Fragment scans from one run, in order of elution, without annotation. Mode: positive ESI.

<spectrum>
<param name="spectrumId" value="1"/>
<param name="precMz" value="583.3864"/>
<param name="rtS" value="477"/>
<moz>117.059 117.095 175.136 339.290 389.218 389.254 447.254 554.375 554.876 563.344</moz>
<height>4017 5676 6292 4132 8958 5173 7373 9999 6601 6101</height>
</spectrum>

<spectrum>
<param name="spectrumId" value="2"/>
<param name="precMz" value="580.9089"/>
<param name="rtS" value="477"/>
<moz>117.059 117.095 131.076 145.091 175.135 447.264 505.301 554.375 554.870 577.381</moz>
<height>4887 7870 6469 6108 7240 7377 6786 9999 5341 6967</height>
</spectrum>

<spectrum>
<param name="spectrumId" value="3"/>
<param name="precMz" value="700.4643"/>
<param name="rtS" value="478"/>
<moz>99.085 117.096 158.078 175.138 186.129 233.177 389.251 447.298 449.241 681.404</moz>
<height>3948 9999 3528 7704 3303 6875 3334 3994 3888 3650</height>
</spectrum>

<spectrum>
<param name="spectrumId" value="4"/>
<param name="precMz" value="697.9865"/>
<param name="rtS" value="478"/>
<moz>103.044 117.096 131.074 175.137 233.180 255.162 291.224 449.245 507.280 694.462</moz>
<height>2844 9999 2439 8671 3630 2474 2705 2820 2510 5932</height>
</spectrum>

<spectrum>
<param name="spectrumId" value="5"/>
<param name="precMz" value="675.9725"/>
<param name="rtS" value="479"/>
<moz>87.048 103.043 117.096 131.074 157.126 175.137 233.177 389.254 405.213 672.448</moz>
<height>2622 3996 9999 2651 3310 9066 4326 3095 2492 2837</height>
</spectrum>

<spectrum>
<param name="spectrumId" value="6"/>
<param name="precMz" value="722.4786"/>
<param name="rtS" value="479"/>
<moz>117.095 157.127 175.136 233.176 389.255 435.222 493.264 551.310 609.345 693.457</moz>
<height>9999 3215 6873 2795 2977 2532 3292 2887 2624 2598</height>
</spectrum>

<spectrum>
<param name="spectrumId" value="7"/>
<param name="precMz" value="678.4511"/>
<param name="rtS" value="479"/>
<moz>99.085 117.095 157.109 157.125 175.137 186.127 233.175 521.292 637.378 649.434</moz>
<height>3141 7681 2416 2657 9999 2523 2783 2620 2850 3306</height>
</spectrum>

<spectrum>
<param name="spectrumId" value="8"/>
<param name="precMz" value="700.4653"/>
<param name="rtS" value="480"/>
<moz>103.043 117.096 157.108 175.137 333.152 449.231 507.282 565.314 623.363 681.402</moz>
<height>3721 9999 3492 8977 3562 4296 4570 2758 3621 3763</height>
</spectrum>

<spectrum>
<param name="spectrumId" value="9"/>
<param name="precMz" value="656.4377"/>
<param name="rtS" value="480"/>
<moz>117.095 175.137 186.127 233.176 313.201 361.184 419.224 477.273 627.421 651.392</moz>
<height>8774 9999 4767 2721 2919 4010 6117 3198 3239 4261</height>
</spectrum>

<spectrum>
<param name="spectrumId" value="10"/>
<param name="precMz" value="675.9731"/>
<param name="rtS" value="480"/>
<moz>103.044 117.095 157.107 157.125 175.137 233.178 255.160 313.200 405.210 672.453</moz>
<height>3230 9999 3918 3051 6342 3313 3432 2910 3718 4240</height>
</spectrum>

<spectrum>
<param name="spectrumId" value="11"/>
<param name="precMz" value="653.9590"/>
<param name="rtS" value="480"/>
<moz>99.085 103.042 108.090 115.079 117.095 157.106 157.126 175.136 233.179 389.251</moz>
<height>4670 5903 4465 4343 9560 3850 3999 9999 5932 3506</height>
</spectrum>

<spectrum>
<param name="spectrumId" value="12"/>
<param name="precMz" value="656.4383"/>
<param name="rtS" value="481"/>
<moz>103.042 117.095 157.107 175.137 233.179 361.188 419.226 477.267 535.304 651.391</moz>
<height>2748 9999 3445 4193 2823 3117 3134 4268 3564 4429</height>
</spectrum>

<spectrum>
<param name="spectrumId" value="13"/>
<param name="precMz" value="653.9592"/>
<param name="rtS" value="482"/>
<moz>87.049 103.044 117.095 157.125 175.136 233.176 361.183 535.306 593.349 651.391</moz>
<height>3437 4055 9999 4675 6982 5214 3906 4274 3466 3525</height>
</spectrum>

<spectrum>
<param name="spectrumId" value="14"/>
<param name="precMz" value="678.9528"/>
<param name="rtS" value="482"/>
<moz>103.044 117.095 157.106 175.136 233.176 347.168 447.298 521.297 637.376 649.434</moz>
<height>4178 9999 4926 8535 5362 4519 4147 5120 5477 6027</height>
</spectrum>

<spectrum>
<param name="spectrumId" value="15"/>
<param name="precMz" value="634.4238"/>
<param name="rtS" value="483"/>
<moz>87.049 99.083 103.045 117.095 175.137 233.177 313.202 389.251 433.241 605.410</moz>
<height>3898 3285 3697 9999 6384 4266 3912 3156 4964 4365</height>
</spectrum>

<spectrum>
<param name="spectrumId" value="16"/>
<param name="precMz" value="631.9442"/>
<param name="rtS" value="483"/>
<moz>99.085 103.044 108.090 117.095 157.127 175.136 233.176 255.157 433.243 605.407</moz>
<height>3137 4672 5082 9999 3530 6176 4543 2907 5703 5034</height>
</spectrum>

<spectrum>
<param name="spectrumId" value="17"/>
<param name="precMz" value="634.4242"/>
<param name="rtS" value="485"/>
<moz>99.085 103.045 117.095 175.136 375.204 433.242 491.283 605.407 605.909 607.361</moz>
<height>3266 4568 9999 4088 5046 3407 3838 3467 3220 3670</height>
</spectrum>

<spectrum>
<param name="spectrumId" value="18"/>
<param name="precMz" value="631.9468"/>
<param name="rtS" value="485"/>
<moz>103.043 117.096 157.123 175.136 233.179 313.198 389.248 433.242 491.284 628.423</moz>
<height>6782 9999 6039 8573 6352 5385 5126 4956 7294 8861</height>
</spectrum>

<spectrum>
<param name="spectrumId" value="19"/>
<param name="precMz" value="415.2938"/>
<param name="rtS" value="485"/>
<moz>149.099 149.134 151.079 152.083 165.095 177.094 191.110 205.124 413.285 413.326</moz>
<height>1006 853 9999 1529 542 1164 3235 1664 770 1998</height>
</spectrum>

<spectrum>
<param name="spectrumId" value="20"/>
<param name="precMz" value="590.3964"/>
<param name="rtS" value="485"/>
<moz>117.094 131.074 343.164 389.256 411.358 505.339 519.328 554.370 554.876 555.377</moz>
<height>4759 3554 1395 1807 4023 1322 1366 9999 4919 1762</height>
</spectrum>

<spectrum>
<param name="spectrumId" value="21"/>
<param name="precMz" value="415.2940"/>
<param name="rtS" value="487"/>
<moz>133.104 151.078 159.124 191.111 192.115 205.125 413.287 413.324</moz>
<height>515 6445 529 1775 569 1416 1288 9999</height>
</spectrum>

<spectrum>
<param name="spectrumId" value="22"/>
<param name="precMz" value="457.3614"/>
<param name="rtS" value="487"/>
<moz>95.090 107.090 147.122 162.025 165.056 165.095 166.097 191.110 203.113 205.125</moz>
<height>788 645 602 3863 552 9999 571 682 664 1141</height>
</spectrum>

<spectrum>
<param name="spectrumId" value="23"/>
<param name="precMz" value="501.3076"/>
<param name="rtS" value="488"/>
<moz>498.369 499.282 499.340 501.300</moz>
<height>372 796 9999 9911</height>
</spectrum>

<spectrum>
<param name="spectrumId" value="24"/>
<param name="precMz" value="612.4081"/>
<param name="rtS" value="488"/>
<moz>117.059 117.096 175.135 233.177 331.209 389.217 389.246 447.253 563.353 583.392</moz>
<height>3326 7137 7029 3215 4109 3299 3461 5890 5488 9999</height>
</spectrum>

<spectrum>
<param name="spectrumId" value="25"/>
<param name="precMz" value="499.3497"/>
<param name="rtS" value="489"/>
<moz>177.095 479.316 481.331 482.337 483.335 497.358</moz>
<height>926 737 2466 1341 775 9999</height>
</spectrum>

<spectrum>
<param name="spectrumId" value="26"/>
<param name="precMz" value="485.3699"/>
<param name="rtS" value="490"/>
<moz>187.076 190.089 321.278 322.283 323.283 482.259 482.373 483.267 483.380</moz>
<height>276 400 9999 1205 320 1494 1629 404 8052</height>
</spectrum>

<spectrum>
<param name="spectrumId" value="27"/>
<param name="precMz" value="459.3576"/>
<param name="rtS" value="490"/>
<moz>121.105 149.101 163.114 165.095 166.097 177.095 191.110 205.124 219.141 457.350</moz>
<height>935 1277 829 9999 1138 1412 1146 1579 886 2729</height>
</spectrum>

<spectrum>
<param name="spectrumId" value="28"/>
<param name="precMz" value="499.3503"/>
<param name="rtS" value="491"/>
<moz>177.090 276.168 481.323 496.363 497.359</moz>
<height>1512 1197 2425 1496 9999</height>
</spectrum>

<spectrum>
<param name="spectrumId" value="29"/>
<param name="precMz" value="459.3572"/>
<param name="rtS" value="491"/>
<moz>135.120 149.099 165.095 166.096 177.096 191.109 203.107 205.126 441.336 457.348</moz>
<height>823 1344 9999 1160 1169 1832 859 1485 757 4152</height>
</spectrum>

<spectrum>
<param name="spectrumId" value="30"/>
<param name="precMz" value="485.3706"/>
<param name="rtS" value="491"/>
<moz>321.278 322.281 331.261 399.324 453.362 466.383 482.262 482.369 483.260 483.380</moz>
<height>1284 151 179 316 117 118 547 958 280 9999</height>
</spectrum>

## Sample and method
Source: Mus musculus
Acquired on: impact
Study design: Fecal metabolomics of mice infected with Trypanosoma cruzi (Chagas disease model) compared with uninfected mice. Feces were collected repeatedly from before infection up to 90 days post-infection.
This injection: extract: 50% methanol; infection phase: pre; health: healthy; method: LC-MS C18 positive ESI, maXis Impact; latitude and longitude as deposited: 32.84 N, 117.26 W; time: day 0 post-infection; material: feces; treatment: uninfected control
